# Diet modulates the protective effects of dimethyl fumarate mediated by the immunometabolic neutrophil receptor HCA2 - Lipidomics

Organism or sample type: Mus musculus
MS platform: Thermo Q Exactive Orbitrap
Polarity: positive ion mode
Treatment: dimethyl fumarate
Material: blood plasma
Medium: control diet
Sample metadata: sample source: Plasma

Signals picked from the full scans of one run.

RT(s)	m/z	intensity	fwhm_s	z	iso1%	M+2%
1257	810.7547	1.0e7	11	1	55	-
1257	589.5189	7.6e6	11	-	-	-
1257	983.8012	6.9e6	11	-	-	-
1257	591.5344	5.0e6	14	-	-	-
1257	563.5033	5.0e6	11	-	-	-
1257	537.4878	3.1e6	9	-	-	-
1257	367.3358	1.2e6	30	-	-	-
1260	919.7719	5.8e6	11	1	64	-
1260	1004.8616	5.7e6	19	1	70	-
1260	1065.9340	5.1e6	14	1	105	-
1263	858.7916	4.8e6	11	-	-	-
1263	1812.6022	2.9e6	20	-	-	-
1265	1604.3555	9.7e6	14	1	125	80
1265	877.7356	9.4e6	8	-	-	-
1265	859.7732	9.0e6	14	1	72	-
1265	918.8303	6.8e6	22	1	40	-
1265	1552.3253	6.5e6	11	-	-	-
1265	903.7453	5.3e6	11	-	-	-
1268	1079.9451	8.7e6	20	1	66	24
1268	940.8301	7.5e6	22	-	-	-
1268	885.7909	7.1e6	14	-	-	-
1268	580.5386	7.0e6	17	-	-	-
1268	897.7331	3.7e6	11	-	-	-
1268	944.8418	3.7e6	14	-	-	-
1268	632.5705	3.4e6	14	-	-	-
1268	911.8020	3.0e6	22	-	-	-
1268	975.7608	1.9e6	14	-	-	-
1271	733.5887	8.9e6	8	-	-	-
1271	981.8685	8.4e6	22	-	-	-
1271	1402.2190	8.3e6	17	-	-	-
1271	1556.3539	7.0e6	17	-	-	-
1271	959.7987	5.6e6	22	1	66	-
1271	1053.9301	2.5e6	28	-	-	-
1274	591.5355	4.6e6	11	-	-	-
1274	2009.7691	3.6e6	11	-	-	-
1274	617.5496	1.3e6	28	-	-	-
1276	1346.1776	9.8e6	11	-	-	-
1276	838.7863	9.1e6	14	1	39	-
1276	257.2260	8.0e6	11	1	22	-
1276	259.2418	7.0e6	11	-	-	-
1276	273.2574	6.7e6	11	-	-	-
1276	1364.3474	6.6e6	11	-	-	-
1276	340.7966	5.6e6	11	-	-	-
1276	313.2885	5.6e6	14	-	-	-
1276	285.2574	3.3e6	11	-	-	-
1276	327.3041	2.6e6	17	-	-	-
1276	261.2573	2.4e6	25	-	-	-
1276	271.2416	1.5e6	25	-	-	-
1279	742.6488	1.0e7	19	1	63	-
1279	1351.2056	8.9e6	11	1	91	-
1279	895.7722	4.2e6	14	1	66	33
1279	2715.3340	2.7e6	11	-	-	-
1279	968.8664	2.6e6	17	-	-	-
1279	921.7891	2.2e6	22	-	-	-
1279	869.7589	1.3e6	11	-	-	-
1282	942.8492	9.4e6	14	1	66	-
1282	860.8067	8.2e6	11	1	74	-
1282	537.5246	3.6e6	19	-	-	-
1282	747.6034	3.6e6	11	-	-	-
1282	678.6201	2.3e6	17	-	-	-
1282	1395.1758	2.2e6	25	-	-	-
1282	711.5499	1.5e6	11	-	-	-
1282	1007.8838	1.5e6	22	-	-	-
1285	589.5553	9.4e6	8	-	-	-
1285	961.8187	7.3e6	9	1	64	-
1285	1394.2449	5.7e6	14	-	-	-
1288	1344.1569	7.7e6	14	-	-	-
1288	305.2471	4.4e6	17	-	-	-
1288	1987.7811	3.7e6	8	1	178	-
1288	912.8379	3.6e6	17	1	60	-
1288	2001.7970	2.7e6	14	-	-	-
1288	1373.1932	2.3e6	20	-	-	-
1290	1315.3705	9.0e6	11	1	112	-
1290	666.5720	8.5e6	11	-	-	-
1290	2015.8079	2.8e6	11	1	130	-
1290	2589.3633	2.6e6	8	-	-	-
1290	301.2884	2.1e6	14	-	-	-
1290	399.3891	1.6e6	22	-	-	-
1290	275.2732	7.6e5	22	-	-	-
1293	893.8372	6.2e6	14	-	-	-
1293	328.7968	5.5e6	11	2	44	-
1293	329.0473	5.0e6	11	-	-	-
1293	674.5823	4.0e6	11	-	-	-
1293	2617.3392	3.0e6	11	1	164	-
1293	386.3767	9.7e5	25	-	-	-
1296	944.8638	1.0e7	14	1	65	-
1296	866.8170	4.8e6	11	1	57	-
1296	836.8053	4.6e6	19	1	57	-
1296	563.5397	3.7e6	14	1	47	-
1296	1994.7532	3.0e6	11	1	121	-
1299	591.5714	9.6e6	11	1	47	-
1299	970.8801	9.6e6	14	1	70	-
1299	1031.9517	9.4e6	8	1	75	27
1299	1982.7480	7.9e6	17	1	167	-
1299	1953.7980	7.4e6	8	1	50	-
1299	1951.7870	5.9e6	17	-	-	-
1299	575.5034	4.9e6	14	-	-	-
1299	2004.8152	2.7e6	14	1	84	-
1299	872.8154	1.8e6	11	-	-	-
1299	923.8013	1.3e6	17	-	-	-
